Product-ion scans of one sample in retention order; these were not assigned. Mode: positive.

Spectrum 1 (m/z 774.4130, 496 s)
129.985 (275), 359.035 (641), 364.900 (297), 397.324 (320), 413.258 (412), 430.911 (305), 441.327 (297), 447.316 (290), 505.346 (343), 556.394 (244), 566.882 (305), 596.959 (336), 637.423 (282), 675.464 (252), 686.812 (328), 703.992 (297), 704.827 (320), 724.938 (282), 727.453 (412), 728.924 (305), 738.957 (290), 768.104 (336), 770.969 (351), 771.474 (999), 771.615 (313), 772.478 (252), 772.532 (427), 772.605 (252)

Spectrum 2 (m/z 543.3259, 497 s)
96.131 (416), 135.004 (344), 147.082 (448), 179.101 (208), 182.083 (427), 184.051 (333), 198.963 (427), 199.131 (146), 226.956 (416), 268.980 (115), 270.975 (999), 288.840 (250), 294.939 (94), 353.305 (281), 354.296 (354), 397.986 (146), 414.048 (281), 430.874 (458), 432.875 (344), 458.938 (489), 495.318 (635), 520.997 (312), 524.004 (354), 524.327 (468), 539.874 (302), 540.855 (395), 541.253 (291)

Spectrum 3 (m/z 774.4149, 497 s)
135.004 (438), 150.011 (359), 270.976 (430), 308.988 (324), 325.259 (438), 354.904 (491), 397.327 (421), 406.864 (324), 414.275 (315), 414.963 (342), 419.365 (324), 455.215 (438), 493.773 (386), 583.399 (482), 605.474 (438), 618.885 (430), 634.882 (473), 667.513 (324), 707.476 (342), 724.269 (447), 724.590 (315), 729.688 (517), 755.538 (386), 766.958 (324), 771.439 (350), 771.479 (999), 771.601 (386), 772.515 (964)

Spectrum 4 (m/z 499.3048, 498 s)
90.042 (783), 226.956 (899), 255.864 (533), 257.155 (916), 294.953 (716), 313.309 (533), 320.864 (699), 330.991 (999), 337.309 (666), 359.243 (733), 362.930 (566), 371.725 (500), 381.281 (583), 419.378 (816), 420.377 (616), 426.943 (366), 442.321 (483), 453.664 (699), 460.317 (533), 472.963 (366), 477.027 (516), 480.297 (833), 483.302 (400), 493.155 (433), 496.333 (566), 497.280 (416), 497.327 (716), 497.358 (633)

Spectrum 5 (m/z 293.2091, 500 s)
126.108 (130), 140.103 (138), 142.126 (149), 143.125 (165), 158.962 (176), 159.823 (77), 160.090 (65), 160.137 (999), 161.134 (471), 161.956 (134), 162.139 (207), 232.108 (119), 232.885 (126), 239.032 (46), 273.219 (191), 273.980 (88), 274.235 (184), 290.181 (84), 291.141 (61)

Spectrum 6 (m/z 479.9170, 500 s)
184.886 (510), 221.112 (775), 226.141 (775), 321.124 (714), 334.276 (612), 345.945 (550), 353.301 (530), 387.203 (999), 408.914 (754), 435.231 (612), 442.308 (836), 449.308 (693), 455.675 (428), 463.254 (795), 464.424 (652), 477.153 (693), 477.218 (550), 477.266 (612), 477.357 (673), 478.234 (836), 478.358 (775), 478.414 (754)

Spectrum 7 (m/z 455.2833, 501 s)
109.102 (861), 117.893 (92), 172.004 (799), 182.895 (461), 223.891 (799), 246.967 (999), 320.051 (507), 326.128 (246), 341.941 (400), 365.653 (461), 453.150 (400), 453.180 (400), 453.269 (830)

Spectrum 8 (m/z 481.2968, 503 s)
132.166 (830), 137.128 (559), 139.113 (694), 150.134 (102), 161.104 (897), 233.231 (711), 268.057 (559), 313.042 (830), 314.995 (575), 349.013 (389), 400.232 (677), 411.223 (999), 439.117 (795), 439.354 (643), 440.348 (491), 444.458 (542), 476.206 (610), 478.297 (339), 481.298 (542)

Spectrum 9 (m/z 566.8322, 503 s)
202.994 (400), 242.233 (523), 261.134 (352), 293.267 (323), 310.308 (390), 318.686 (323), 338.103 (285), 362.924 (514), 396.376 (314), 402.888 (295), 406.138 (400), 430.916 (352), 481.178 (495), 483.341 (323), 485.382 (999), 486.389 (647), 489.388 (380), 493.217 (380), 497.202 (476), 498.899 (314), 499.886 (323), 524.866 (333), 563.302 (361), 564.134 (342), 564.375 (476), 564.410 (533), 564.848 (361), 564.975 (409)

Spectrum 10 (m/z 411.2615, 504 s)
170.146 (943), 184.981 (698), 197.165 (754), 231.100 (566), 250.179 (999), 270.258 (679), 283.877 (566), 339.110 (622), 366.221 (113), 381.915 (962), 393.272 (528), 405.148 (189), 405.797 (547), 408.145 (698)

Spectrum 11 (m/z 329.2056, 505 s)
135.004 (557), 138.904 (500), 174.138 (86), 224.212 (528), 228.804 (770), 272.884 (770), 285.278 (528), 286.284 (999), 287.277 (428), 290.151 (628), 313.292 (685), 326.236 (485), 327.218 (557), 329.201 (328)

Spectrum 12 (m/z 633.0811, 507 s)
135.004 (97), 158.964 (104), 216.927 (123), 226.948 (102), 228.957 (90), 304.978 (126), 314.995 (119), 329.269 (102), 355.230 (116), 431.915 (93), 460.892 (85), 467.874 (123), 495.008 (97), 498.895 (140), 522.966 (97), 551.388 (85), 551.453 (112), 569.316 (100), 579.388 (83), 584.380 (107), 598.400 (999), 598.842 (95), 598.898 (624), 599.398 (187), 630.164 (178), 630.449 (90), 631.344 (593), 631.441 (266)

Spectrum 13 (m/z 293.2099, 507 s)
120.086 (73), 140.108 (90), 142.121 (93), 153.115 (55), 158.115 (97), 158.974 (93), 160.134 (999), 161.138 (81), 163.141 (95), 203.107 (73), 273.219 (60), 275.893 (79), 291.195 (57), 291.226 (59)

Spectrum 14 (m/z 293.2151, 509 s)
102.095 (63), 124.052 (60), 140.119 (85), 142.126 (147), 148.121 (70), 158.969 (51), 159.994 (83), 160.137 (999), 160.171 (68), 161.137 (146), 162.146 (109), 273.223 (80), 291.301 (65)

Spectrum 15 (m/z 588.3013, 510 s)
107.089 (105), 128.033 (113), 135.004 (289), 173.084 (110), 216.925 (116), 239.094 (110), 296.908 (133), 309.072 (108), 335.175 (153), 361.226 (133), 385.309 (125), 406.964 (110), 450.979 (110), 500.763 (181), 507.429 (119), 516.922 (122), 523.253 (113), 542.435 (110), 542.958 (144), 551.281 (119), 554.369 (999), 554.870 (560), 555.375 (144), 555.869 (340), 567.845 (133), 569.763 (113), 585.354 (130), 585.891 (125)

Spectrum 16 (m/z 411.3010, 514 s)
107.970 (759), 122.105 (919), 126.959 (679), 135.004 (699), 184.891 (320), 190.903 (620), 215.841 (620), 216.933 (819), 226.959 (580), 230.096 (720), 270.300 (999), 272.976 (839), 300.781 (380), 329.251 (779), 335.790 (859), 340.283 (460), 366.974 (639), 371.168 (539), 396.439 (699)

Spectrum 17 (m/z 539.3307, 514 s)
149.819 (359), 169.049 (595), 184.883 (393), 185.902 (505), 227.091 (505), 254.243 (494), 262.028 (415), 270.979 (999), 302.201 (595), 316.282 (325), 339.978 (494), 393.717 (325), 403.351 (449), 406.940 (471), 410.920 (483), 412.345 (337), 434.670 (505), 445.162 (393), 466.558 (415), 474.942 (370), 487.514 (359), 489.405 (427), 502.947 (639), 510.850 (617), 536.412 (494), 536.582 (561), 537.246 (438), 537.357 (629)

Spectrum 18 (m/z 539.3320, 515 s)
172.033 (500), 175.142 (513), 184.897 (675), 195.103 (621), 200.899 (432), 200.955 (635), 254.891 (608), 270.977 (702), 298.348 (540), 315.013 (999), 336.937 (419), 337.938 (567), 349.831 (432), 371.786 (473), 387.238 (446), 393.327 (486), 403.204 (554), 437.775 (432), 470.918 (405), 474.951 (432), 488.337 (662), 502.858 (554), 517.606 (756), 523.549 (405), 534.267 (716), 536.809 (716), 537.076 (419), 537.422 (567)

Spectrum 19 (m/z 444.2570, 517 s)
173.078 (437), 245.992 (562), 263.215 (487), 264.925 (449), 287.145 (562), 308.894 (474), 309.891 (449), 313.961 (287), 315.171 (562), 329.240 (661), 379.329 (412), 379.418 (474), 379.910 (399), 399.249 (399), 405.315 (462), 416.261 (649), 441.241 (562), 441.315 (999), 441.768 (387), 442.332 (524), 442.375 (487), 442.429 (599)

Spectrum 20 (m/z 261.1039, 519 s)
132.047 (740), 134.971 (999), 176.070 (852), 191.032 (685), 219.140 (685), 255.082 (648), 259.079 (592)

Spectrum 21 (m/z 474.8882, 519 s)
118.996 (534), 135.006 (410), 135.089 (301), 145.074 (506), 184.905 (766), 202.988 (698), 204.975 (479), 226.947 (260), 268.944 (698), 270.975 (712), 272.986 (506), 273.944 (520), 337.196 (712), 362.880 (575), 391.289 (452), 391.809 (534), 406.815 (534), 406.954 (931), 409.086 (602), 413.260 (999), 416.249 (356), 441.266 (424), 457.392 (616), 471.354 (493), 471.838 (246), 472.759 (547), 473.200 (903), 473.354 (917)

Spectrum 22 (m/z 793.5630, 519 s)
226.950 (404), 242.933 (678), 271.004 (464), 271.099 (428), 316.013 (476), 382.303 (440), 406.948 (416), 437.858 (488), 451.910 (607), 458.887 (594), 474.945 (642), 498.907 (511), 499.036 (594), 518.955 (452), 518.991 (511), 553.296 (464), 606.826 (416), 634.894 (464), 745.854 (428), 757.996 (500), 778.724 (440), 789.926 (464), 790.469 (428), 790.581 (404), 790.923 (476), 791.385 (464), 791.510 (428), 793.565 (999)

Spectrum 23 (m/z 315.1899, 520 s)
95.907 (593), 135.006 (999), 164.213 (343), 165.076 (271), 167.908 (239), 168.811 (437), 182.991 (343), 187.945 (395), 256.928 (406), 257.222 (271), 270.107 (500), 297.264 (510), 313.205 (458), 313.369 (500)

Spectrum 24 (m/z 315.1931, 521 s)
145.014 (632), 170.863 (510), 171.818 (469), 171.996 (387), 172.931 (632), 178.952 (979), 204.946 (816), 205.151 (775), 225.217 (958), 226.117 (856), 248.147 (449), 296.297 (673), 302.367 (999), 313.174 (734), 313.214 (999)

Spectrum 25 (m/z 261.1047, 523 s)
100.932 (79), 147.974 (171), 259.118 (999)

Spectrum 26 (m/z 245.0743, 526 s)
121.858 (697), 135.004 (829), 158.961 (622), 170.974 (942), 171.034 (716), 195.247 (999), 217.992 (999)

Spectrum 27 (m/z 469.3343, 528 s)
121.104 (635), 135.006 (540), 226.950 (729), 265.966 (297), 270.975 (729), 283.173 (337), 288.925 (122), 310.884 (621), 331.759 (351), 332.945 (364), 337.006 (594), 353.754 (756), 368.952 (648), 372.082 (459), 402.880 (567), 403.359 (364), 405.296 (513), 425.369 (351), 427.296 (486), 429.158 (364), 429.306 (567), 466.530 (540), 467.238 (540), 467.268 (445), 467.354 (999)

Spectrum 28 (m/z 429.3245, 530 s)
90.992 (239), 95.090 (239), 109.853 (227), 121.065 (244), 137.125 (283), 149.097 (222), 157.108 (211), 159.132 (349), 161.099 (244), 164.915 (244), 175.111 (272), 183.125 (239), 209.130 (227), 225.224 (261), 226.953 (999), 243.030 (211), 259.185 (216), 295.938 (239), 319.045 (272), 331.252 (233), 353.331 (222), 360.028 (266), 363.852 (244), 396.122 (227), 412.378 (244), 427.234 (288), 427.299 (227), 429.321 (516)

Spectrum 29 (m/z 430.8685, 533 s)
76.109 (157), 148.046 (110), 184.992 (173), 207.140 (230), 226.953 (999), 272.710 (225), 273.217 (230), 279.791 (84), 294.940 (188), 296.021 (78), 311.294 (261), 314.956 (204), 362.932 (183), 370.238 (319), 395.362 (230), 397.236 (194), 398.475 (125), 423.987 (105), 427.329 (99), 428.315 (298), 428.349 (324), 428.474 (63), 429.166 (120), 429.240 (167), 429.273 (173), 429.322 (518)

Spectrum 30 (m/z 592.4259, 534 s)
173.078 (922), 200.947 (538), 207.040 (753), 226.965 (645), 244.969 (676), 262.850 (692), 296.898 (569), 304.934 (676), 304.972 (676), 326.981 (615), 337.097 (553), 337.379 (569), 401.180 (707), 438.146 (630), 482.265 (569), 509.255 (599), 524.816 (615), 525.276 (538), 535.280 (522), 544.787 (892), 549.908 (615), 552.529 (615), 561.363 (892), 571.146 (645), 589.310 (937), 589.439 (999), 590.066 (645), 590.413 (584)

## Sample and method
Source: Homo sapiens
Mass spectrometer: maXis
Study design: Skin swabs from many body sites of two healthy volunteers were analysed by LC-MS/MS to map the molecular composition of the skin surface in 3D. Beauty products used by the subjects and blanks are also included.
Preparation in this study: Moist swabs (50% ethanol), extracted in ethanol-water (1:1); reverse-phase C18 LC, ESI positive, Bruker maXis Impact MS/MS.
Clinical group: healthy
Extract: ethanol-water (1:1)
Material: skin swab
Method: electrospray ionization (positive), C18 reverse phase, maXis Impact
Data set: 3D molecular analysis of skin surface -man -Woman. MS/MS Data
